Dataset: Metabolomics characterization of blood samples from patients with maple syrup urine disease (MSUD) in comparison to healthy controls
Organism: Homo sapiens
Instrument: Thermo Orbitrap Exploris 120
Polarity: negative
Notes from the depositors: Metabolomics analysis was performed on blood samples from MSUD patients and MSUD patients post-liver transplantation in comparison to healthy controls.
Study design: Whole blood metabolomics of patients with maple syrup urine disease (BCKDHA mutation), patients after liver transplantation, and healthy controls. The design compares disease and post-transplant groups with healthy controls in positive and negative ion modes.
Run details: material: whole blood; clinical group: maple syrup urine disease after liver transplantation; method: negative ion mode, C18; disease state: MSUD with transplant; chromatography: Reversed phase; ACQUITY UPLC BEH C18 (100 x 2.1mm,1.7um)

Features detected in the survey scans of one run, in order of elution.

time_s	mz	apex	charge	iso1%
33	147.066	3.2e5	-	-
33	281.051	3.1e5	-	-
33	197.068	2.9e5	-	-
33	286.934	2.8e5	-	-
33	228.085	2.7e5	-	-
33	192.001	2.4e5	-	-
33	218.022	2.0e5	-	-
33	467.960	1.5e5	-	-
33	208.964	1.4e5	-	-
33	492.907	1.2e5	-	-
33	264.028	1.2e5	-	-
33	192.990	1.1e5	-	-
33	202.987	1.1e5	-	-
33	464.964	1.1e5	-	-
33	372.843	1.0e5	-	-
34	148.044	6.0e5	-	-
34	338.989	4.8e5	-	-
34	104.035	4.2e5	-	-
34	243.009	3.1e5	-	-
34	165.040	2.2e5	-	-
34	306.853	2.0e5	-	-
34	258.764	1.8e5	-	-
34	112.988	1.6e5	-	-
34	360.971	1.5e5	-	-
34	314.726	1.4e5	-	-
34	238.025	1.3e5	-	-
34	164.954	1.3e5	-	-
34	174.002	1.2e5	-	-
34	256.966	1.0e5	-	-
34	396.927	1.0e5	-	-
34	291.008	8.7e4	-	-
34	633.127	7.4e4	-	-
34	268.104	6.6e4	-	-
34	312.927	5.3e5	-	-
34	328.107	4.8e5	-	-
34	328.901	4.8e5	-	-
34	322.955	3.2e5	-	-
34	305.023	3.1e5	-	-
34	96.922	2.8e5	-	-
34	156.995	2.1e5	-	-
34	182.834	1.9e5	-	-
34	186.046	1.9e5	-	-
34	318.720	1.7e5	-	-
34	332.697	1.7e5	-	-
34	148.980	1.7e5	-	-
34	364.812	1.7e5	-	-
34	101.934	1.6e5	-	-
34	246.021	1.6e5	-	-
34	184.832	1.5e5	-	-
34	198.976	1.3e5	-	-
34	362.815	1.2e5	-	-
34	240.793	1.2e5	-	-
34	314.056	1.1e5	-	-
34	298.752	1.1e5	-	-
34	334.694	1.1e5	-	-
34	192.959	1.1e5	-	-
34	376.840	1.0e5	-	-
34	186.038	8.9e4	-	-
34	390.854	8.8e4	-	-
34	384.959	8.6e4	-	-
34	219.045	8.2e4	-	-
34	378.956	7.8e4	-	-
34	67.272	7.8e4	-	-
34	418.974	3.6e5	-	-
34	162.957	3.1e5	-	-
34	329.109	3.0e5	-	-
34	271.103	2.9e5	-	-
34	276.077	2.6e5	-	-
34	288.882	2.5e5	-	-
34	306.982	2.3e5	-	-
34	412.901	2.2e5	-	-
34	388.856	2.1e5	-	-
34	404.958	1.9e5	-	-
34	338.969	1.9e5	-	-
34	404.830	1.6e5	-	-
34	298.950	1.5e5	-	-
34	181.966	1.4e5	-	-
34	484.836	1.4e5	-	-
34	229.012	1.3e5	-	-
34	282.809	1.3e5	-	-
34	510.878	1.3e5	-	-
34	272.908	1.2e5	-	-
34	508.881	1.2e5	-	-
34	260.761	1.2e5	-	-
34	169.012	1.2e5	-	-
34	392.937	1.1e5	-	-
34	516.951	1.1e5	-	-
34	340.767	1.1e5	-	-
34	396.888	1.1e5	-	-
34	325.162	1.0e5	-	-
34	486.833	1.0e5	-	-
34	324.890	1.0e5	-	-
34	105.019	1.0e5	-	-
34	412.862	9.9e4	-	-
34	98.939	9.7e4	-	-
34	216.028	9.3e4	-	-
34	346.840	8.5e4	-	-
34	311.146	8.1e4	-	-
34	240.081	7.5e4	-	-
34	671.082	7.3e4	-	-
34	338.146	7.2e5	1	18
34	229.069	6.6e5	-	-
34	187.001	5.5e5	-	-
34	298.114	4.4e5	-	-
34	146.983	4.1e5	-	-
34	434.948	4.0e5	-	-
34	199.059	3.5e5	-	-
34	112.896	3.5e5	-	-
34	376.945	3.1e5	-	-
34	217.012	2.9e5	-	-
34	170.902	2.9e5	-	-
34	450.922	2.5e5	-	-
34	316.723	2.4e5	-	-
34	290.879	2.0e5	-	-
34	230.923	2.0e5	-	-
34	284.099	1.9e5	-	-
34	156.987	1.8e5	-	-
34	403.000	1.8e5	-	-
34	305.105	1.7e5	-	-
34	281.124	1.6e5	-	-
34	185.043	1.5e5	-	-
34	245.043	1.5e5	-	-
34	420.932	1.4e5	-	-
34	266.835	1.4e5	-	-
34	428.875	1.4e5	-	-
34	300.749	1.3e5	-	-
34	291.072	1.2e5	-	-
34	242.923	1.1e5	-	-
34	356.742	1.1e5	-	-
34	230.047	1.1e5	-	-
34	174.088	1.1e5	-	-
34	159.992	1.0e5	-	-
34	378.789	9.5e4	-	-
34	172.002	9.3e4	-	-
34	323.099	9.2e4	-	-
34	353.948	8.4e4	-	-
34	156.028	8.4e4	-	-
34	202.012	7.0e4	-	-
35	118.931	6.3e5	-	-
35	302.908	5.1e5	-	-
35	120.032	4.8e5	-	-
35	394.929	2.6e5	-	-
35	215.073	2.6e5	-	-
35	386.859	2.5e5	-	-
35	304.856	2.5e5	-	-
35	242.101	2.2e5	-	-
35	181.072	2.2e5	-	-
35	443.916	2.1e5	-	-
35	354.943	2.0e5	-	-
35	256.767	1.8e5	-	-
35	370.885	1.7e5	-	-
35	314.885	1.7e5	-	-
35	143.979	1.6e5	-	-
35	157.012	1.6e5	-	-
35	242.790	1.6e5	-	-
35	387.955	1.4e5	-	-
35	298.911	1.4e5	-	-
35	280.812	1.4e5	-	-
35	372.882	1.4e5	-	-
35	380.786	1.3e5	-	-
35	190.988	1.2e5	-	-
35	168.858	1.2e5	-	-
35	461.887	1.1e5	-	-
35	243.039	1.1e5	-	-
35	436.946	1.1e5	-	-
35	468.862	1.1e5	-	-
35	294.960	1.0e5	-	-
35	144.979	9.5e4	-	-
35	330.700	9.2e4	-	-
35	348.998	7.6e4	-	-
35	205.052	7.4e4	-	-
35	118.059	4.7e5	-	-
35	402.833	1.8e5	-	-
35	154.928	1.7e5	-	-
35	340.864	1.0e5	-	-
35	314.906	9.2e4	-	-
35	338.770	8.4e4	-	-
35	380.009	7.5e4	-	-
35	102.957	5.2e5	-	-
35	78.959	2.4e5	-	-
35	351.177	2.4e5	-	-
35	459.890	2.3e5	-	-
35	156.987	2.0e5	-	-
35	325.125	1.8e5	-	-
35	229.058	1.5e5	-	-
35	295.084	1.2e5	-	-
35	352.997	1.2e5	-	-
35	121.016	1.1e5	-	-
35	517.848	9.6e4	-	-
35	348.838	8.8e4	-	-
35	221.984	8.3e4	-	-
35	206.879	7.9e4	-	-
35	380.914	7.5e4	-	-
35	369.983	5.1e5	-	-
35	311.154	2.7e5	-	-
35	215.026	1.2e5	-	-
35	460.926	1.1e5	-	-
35	337.974	1.1e5	-	-
35	88.012	1.0e5	-	-
35	212.927	1.0e5	-	-
35	206.010	1.0e5	-	-
35	399.974	1.0e5	-	-
35	136.942	8.3e4	-	-
35	186.017	8.3e4	-	-
35	216.947	8.1e4	-	-
35	394.029	7.5e4	-	-
36	131.944	1.6e5	-	-
36	141.021	1.3e5	-	-
36	384.000	9.7e4	-	-
36	270.916	9.0e4	-	-
36	134.047	8.9e4	-	-
36	376.964	8.6e4	-	-
36	243.075	8.4e4	-	-
36	147.030	8.2e4	-	-
36	344.848	7.5e4	-	-
36	266.020	6.2e4	-	-
36	230.062	2.5e5	-	-
36	408.044	1.6e5	-	-
36	326.041	1.4e5	-	-
36	368.893	8.9e4	-	-
36	75.009	7.0e4	-	-
36	295.103	2.8e5	-	-
36	187.098	1.3e5	-	-
36	187.028	1.1e5	-	-
36	299.138	1.1e5	-	-
36	336.130	9.3e4	-	-
36	301.997	5.6e4	-	-
37	166.051	4.0e5	-	-
37	294.094	1.0e5	-	-
37	283.164	8.9e4	-	-
37	242.052	8.1e4	-	-
37	277.033	6.9e4	-	-
37	215.052	6.3e4	-	-
37	156.987	1.1e5	-	-
37	187.885	1.1e5	-	-
37	415.954	8.4e4	-	-
37	163.840	6.7e4	-	-
37	156.996	6.6e4	-	-
37	165.837	6.2e4	-	-
37	137.036	5.3e4	-	-
37	189.882	8.4e4	-	-
37	214.924	6.6e4	-	-
37	74.962	6.1e4	-	-
37	95.025	6.1e4	-	-
37	430.930	5.6e4	-	-
38	210.931	3.1e5	-	-
38	213.926	1.3e5	-	-
38	431.928	8.4e4	-	-
38	113.024	3.5e5	-	-
38	171.947	1.9e5	-	-
38	141.021	1.1e5	-	-
38	278.929	6.8e4	-	-
38	215.040	6.4e4	-	-
38	102.056	5.6e4	-	-
38	184.059	5.6e4	-	-
38	211.929	3.9e5	-	-
38	332.953	1.8e5	-	-
38	366.109	3.6e5	-	-
38	212.928	8.3e4	-	-
38	414.956	5.9e4	-	-
38	156.028	4.5e4	-	-
38	270.859	4.1e4	-	-
39	333.951	2.0e5	-	-
39	316.979	1.1e5	-	-
39	334.948	7.5e4	-	-
39	254.885	4.3e4	-	-
39	258.958	8.8e4	-	-
39	260.955	5.6e4	-	-
39	216.047	4.9e4	-	-
39	293.932	4.6e4	-	-
39	182.046	4.0e5	1	13
39	164.072	3.6e5	-	-
39	317.977	1.9e5	-	-
39	166.994	1.7e5	-	-
39	187.109	6.3e4	-	-
39	98.967	6.2e4	-	-
39	271.001	5.5e4	-	-
39	230.047	4.2e4	-	-
40	218.103	7.5e5	1	11
40	136.892	5.4e5	-	-
40	248.023	3.2e5	-	-
40	216.854	9.2e4	-	-
40	136.035	6.3e4	-	-
40	170.080	5.3e4	-	-
40	283.164	5.0e4	-	-
40	259.130	4.4e4	-	-
40	80.917	7.0e5	-	-
40	190.054	4.2e5	-	-
40	138.056	3.9e5	1	8
40	181.051	1.9e5	-	-
40	373.209	1.7e5	-	-
40	132.900	9.2e4	-	-
40	189.067	7.6e4	-	-
40	290.945	6.5e4	-	-
40	318.029	6.4e4	-	-
40	152.072	5.4e4	-	-
40	124.040	5.3e4	-	-
40	177.023	5.1e4	-	-
40	262.987	4.9e4	-	-
40	226.072	4.6e4	-	-
40	112.999	4.5e4	-	-
40	278.981	2.7e5	-	-
40	151.051	1.6e5	-	-
40	71.050	9.9e4	-	-
40	188.986	9.3e4	-	-
40	173.987	9.0e4	-	-
40	229.058	9.0e4	-	-
40	211.072	8.6e4	-	-
40	281.971	7.9e4	-	-
40	292.034	7.6e4	-	-
40	157.901	6.1e4	-	-
40	239.033	5.9e4	-	-
40	173.046	4.7e4	-	-
40	294.029	4.3e4	-	-
40	176.039	4.1e4	-	-
40	164.072	7.1e5	-	-
40	121.030	6.4e4	-	-
40	232.997	4.8e4	-	-
41	221.958	4.5e5	-	-
41	174.955	1.9e5	-	-
41	178.051	6.6e4	-	-
41	254.067	6.2e4	-	-
41	147.045	4.4e4	-	-
41	130.944	5.5e5	-	-
41	255.087	1.9e5	1	15
41	272.099	1.7e5	-	-
41	230.013	1.7e5	-	-
41	186.023	1.6e5	-	-
41	293.032	1.3e5	-	-
41	378.121	1.2e5	-	-
41	129.056	8.4e4	-	-
41	246.028	7.5e4	-	-
41	377.123	7.1e4	-	-
41	289.980	7.0e4	-	-
41	168.012	5.8e4	-	-
41	359.125	5.5e4	-	-
41	242.977	4.7e4	-	-
41	307.047	5.9e5	1	9
41	136.892	4.9e5	-	-
41	306.049	3.3e5	1	11
41	93.021	2.2e5	-	-
41	135.895	2.0e5	-	-
41	283.003	7.3e4	-	-
41	137.892	6.3e4	-	-
41	203.030	4.8e4	-	-
41	233.994	4.4e4	-	-
41	118.927	1.1e5	-	-
42	200.859	1.0e5	-	-
42	176.950	9.7e4	-	-
42	377.985	4.9e4	-	-
42	115.040	3.7e5	-	-
42	238.913	2.9e5	-	-
42	194.906	1.4e5	-	-
42	237.916	8.1e4	-	-
42	218.852	7.2e4	-	-
42	239.913	5.8e4	-	-
42	376.988	4.6e4	-	-
42	80.917	6.9e5	-	-
42	114.934	2.2e5	-	-
42	147.959	1.8e5	-	-
43	158.940	6.1e5	-	-
43	159.939	5.1e5	1	3
43	187.010	3.6e5	1	15
43	117.929	5.1e5	-	-
43	214.859	1.4e5	-	-
44	174.955	2.4e5	-	-
44	114.934	2.3e5	-	-
44	158.939	7.3e5	-	-
44	217.854	2.7e5	-	-
44	235.966	5.0e4	-	-
44	187.885	4.3e4	-	-
44	114.934	2.3e5	-	-
44	142.925	8.8e4	-	-
45	136.892	3.7e5	-	-
45	131.091	1.6e5	-	-
45	176.970	1.2e5	-	-
45	80.917	7.1e5	-	-
45	100.934	2.8e5	-	-
45	99.926	5.3e4	-	-
45	164.072	4.7e5	-	-
46	221.958	6.8e5	-	-
46	235.966	6.2e4	-	-
46	174.955	2.3e5	-	-
47	120.032	3.9e5	-	-
47	114.934	2.2e5	-	-
47	235.967	6.9e4	-	-
47	162.934	6.4e4	-	-
48	164.072	3.8e5	-	-
48	118.927	1.3e5	-	-
49	120.032	3.7e5	-	-
49	174.955	2.7e5	-	-
49	93.021	2.2e5	-	-
49	121.030	5.5e4	-	-
50	100.934	3.5e5	-	-
50	187.010	2.2e5	-	-
50	211.929	1.0e5	-	-
51	160.038	2.1e5	-	-
51	127.001	2.0e5	-	-
51	147.959	1.6e5	-	-
51	235.981	8.0e4	-	-
